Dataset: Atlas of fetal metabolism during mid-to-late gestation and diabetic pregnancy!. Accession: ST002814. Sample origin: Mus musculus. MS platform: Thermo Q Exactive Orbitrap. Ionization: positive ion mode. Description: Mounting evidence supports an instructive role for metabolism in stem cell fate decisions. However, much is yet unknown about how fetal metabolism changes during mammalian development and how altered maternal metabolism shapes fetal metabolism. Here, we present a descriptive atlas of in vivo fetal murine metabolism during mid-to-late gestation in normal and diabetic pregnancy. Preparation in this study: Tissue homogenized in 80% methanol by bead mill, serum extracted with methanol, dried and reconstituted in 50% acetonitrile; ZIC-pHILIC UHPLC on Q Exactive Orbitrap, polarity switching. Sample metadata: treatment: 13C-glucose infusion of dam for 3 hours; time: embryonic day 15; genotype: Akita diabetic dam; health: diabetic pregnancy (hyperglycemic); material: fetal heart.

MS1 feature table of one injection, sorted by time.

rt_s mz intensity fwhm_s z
901 178.9028 1.1e4 193 -
901 162.0705 6.7e3 141 -
901 142.9386 6.3e3 186 -
901 178.9686 5.3e3 50 -
905 195.9827 2.4e4 89 -
905 212.1374 1.1e4 81 -
905 222.9208 8.7e3 190 -
905 242.9068 7.6e3 183 -
905 236.8975 7.4e3 135 -
905 438.8394 6.2e3 67 -
908 120.9724 4.2e4 163 1
908 340.9152 1.9e4 74 -
908 238.8981 1.3e4 82 -
908 212.0747 8.6e3 105 -
908 384.9048 8.0e3 78 -
908 212.1189 6.3e3 64 -
908 376.0169 5.4e3 57 -
908 174.1488 4.3e3 71 -
912 203.9556 6.7e4 145 -
912 256.0586 5.4e4 159 1
912 296.9257 2.5e4 74 -
912 422.8644 1.2e4 59 -
912 144.0652 9.9e3 35 -
912 260.9118 8.4e3 60 -
912 378.8734 7.7e3 57 -
912 199.9960 7.7e3 149 -
912 240.9185 6.1e3 74 -
912 272.0326 5.3e3 156 -
912 343.8947 5.2e3 67 -
912 200.8939 4.7e3 28 -
912 144.0429 4.5e3 57 -
912 153.0909 4.5e3 42 -
915 162.9290 8.5e4 138 -
915 215.9733 1.4e4 89 -
915 187.9447 9.1e3 49 -
915 180.9394 7.8e3 103 -
915 395.9980 7.1e3 64 -
915 462.8575 6.4e3 38 -
915 458.8854 5.2e3 21 -
915 340.0286 5.0e3 169 -
915 214.1800 4.5e3 131 -
919 219.9827 3.2e4 113 -
919 212.0330 2.4e4 112 -
919 215.0763 1.0e4 190 -
919 260.8799 1.0e4 49 -
919 266.9143 7.0e3 92 -
919 222.9460 6.2e3 99 -
919 156.9454 4.7e3 32 -
919 118.1005 4.6e3 149 -
922 136.9498 3.7e4 85 -
922 218.9485 3.1e4 53 -
922 218.8953 2.6e4 74 -
922 166.9749 2.1e4 85 -
922 196.9668 1.1e4 85 -
922 120.0238 8.9e3 134 -
922 160.9013 8.2e3 99 -
922 302.8684 5.6e3 28 -
922 328.8838 4.8e3 21 -
922 102.0132 4.6e3 64 -
922 220.8964 4.3e3 32 -
922 177.9763 4.2e3 28 -
922 161.9986 4.2e3 21 -
922 183.9746 3.7e3 25 -
926 362.8971 1.8e4 42 -
926 242.8779 6.1e3 21 -
926 255.0688 5.8e3 42 -
926 198.9617 5.5e3 32 -
926 113.0712 4.5e3 42 -
929 202.9215 1.9e5 52 -
929 164.9300 8.8e4 59 -
929 186.9439 7.6e4 52 -
929 296.0510 2.9e4 45 -
929 340.0408 2.0e4 45 -
929 406.8870 1.7e4 42 -
929 262.9379 1.2e4 42 -
929 188.9414 1.1e4 56 -
929 280.9109 9.8e3 35 -
929 306.9280 8.5e3 49 -
929 188.0269 7.8e3 46 -
929 528.8295 7.1e3 41 -
929 490.8695 7.1e3 28 -
929 326.8509 6.8e3 21 -
929 390.8306 6.7e3 21 -
929 450.8504 6.2e3 18 -
929 246.9227 5.4e3 60 -
933 268.8930 1.2e5 38 -
933 140.9714 6.6e4 45 -
933 226.9362 5.8e4 42 1
933 186.9119 4.0e4 38 -
933 362.0226 2.4e4 41 -
933 228.9508 2.0e4 73 -
933 184.9613 1.9e4 45 -
933 204.9223 1.6e4 42 -
933 328.9097 1.4e4 31 -
933 284.9199 1.2e4 25 -
933 270.8937 1.0e4 24 -
933 212.0524 9.3e3 20 -
933 248.9120 9.0e3 38 -
933 310.9120 8.6e3 38 -
933 306.9018 8.3e3 24 -
933 324.8592 8.1e3 39 -
933 252.0250 7.8e3 49 -
933 334.8643 6.7e3 17 -
933 529.9872 6.6e3 17 -
933 220.1776 5.1e3 32 -
936 308.8854 6.9e4 27 -
936 484.8948 5.7e4 24 -
936 292.9078 4.9e4 31 -
936 374.8569 4.8e4 20 -
936 206.9432 4.8e4 31 -
936 226.9042 4.4e4 31 -
936 358.8796 3.2e4 24 -
936 414.8495 3.1e4 24 -
936 180.9639 3.0e4 31 -
936 266.8966 2.8e4 24 -
936 250.9328 2.7e4 34 -
936 212.0634 2.6e4 48 -
936 398.8724 2.5e4 24 -
936 464.8442 2.4e4 24 -
936 402.0153 1.9e4 27 -
936 480.8209 1.7e4 24 -
936 440.8269 1.3e4 14 -
936 352.8752 1.2e4 31 -
936 424.0229 1.2e4 38 -
936 418.8451 1.1e4 14 -
936 530.8145 1.1e4 14 -
936 438.8583 9.0e3 17 -
936 140.9971 7.1e3 63 -
936 163.0293 6.5e3 77 -
936 294.9054 6.0e3 17 -
936 332.8931 6.0e3 14 -
936 416.8767 5.5e3 14 -
940 312.9068 2.9e4 20 -
940 378.8790 2.2e4 20 -
940 546.7923 2.0e4 20 -
940 444.8504 1.8e4 17 -
940 356.8968 1.8e4 20 -
940 286.9279 1.6e4 27 -
940 570.8096 1.1e4 17 -
940 586.7849 9.2e3 14 -
940 440.8783 9.0e3 17 -
940 484.8429 8.0e3 17 -
940 288.1953 7.3e3 259 -
943 79.0233 7.5e3 27 -
943 145.0188 6.9e3 91 -
943 550.8132 6.5e3 24 -
946 579.8646 2.8e4 27 -
946 528.8547 1.7e4 21 -
946 675.3393 1.7e4 17 -
946 257.1490 1.3e4 163 -
946 664.3486 1.2e4 17 -
946 212.1767 1.0e4 28 -
946 497.8549 9.6e3 13 -
946 79.0295 8.7e3 73 -
946 168.9530 7.1e3 24 -
946 465.8860 7.0e3 27 -
950 632.8467 1.9e5 31 1
950 716.8288 1.8e5 27 1
950 548.8647 1.7e5 31 1
950 486.8643 1.6e5 31 1
950 800.8112 1.5e5 24 1
950 424.8639 1.4e5 31 1
950 380.8741 1.4e5 34 -
950 570.8464 1.3e5 31 -
950 446.8457 1.2e5 31 1
950 654.8285 1.1e5 27 1
950 884.7937 1.1e5 24 1
950 694.8468 8.8e4 31 1
950 674.8378 8.7e4 24 -
950 676.8104 7.6e4 27 -
950 968.7762 6.8e4 24 1
950 592.8280 6.6e4 31 -
950 685.8287 6.2e4 24 -
950 842.8026 6.1e4 21 1
950 508.8462 5.9e4 31 -
950 663.8468 5.6e4 24 -
950 769.8108 5.4e4 24 -
950 601.8465 5.4e4 21 -
950 705.8378 5.4e4 24 -
950 621.8556 5.3e4 21 -
950 590.8554 5.2e4 24 -
950 552.8100 5.1e4 31 -
950 926.7853 5.0e4 17 -
950 486.8379 4.9e4 31 -
950 853.7935 4.8e4 21 -
950 811.8021 4.5e4 24 -
950 747.8290 4.1e4 24 -
950 895.7843 3.8e4 24 -
950 696.8196 3.3e4 21 -
950 937.7763 3.2e4 21 -
950 789.8205 3.2e4 24 -
950 760.7928 2.8e4 24 -
950 782.7759 2.7e4 34 -
950 636.7937 2.7e4 31 -
950 612.8371 2.7e4 21 -
950 780.8015 2.5e4 24 -
950 831.8118 2.3e4 21 -
950 946.7964 2.2e4 27 -
950 864.7839 2.1e4 21 -
950 142.0055 1.9e4 114 -
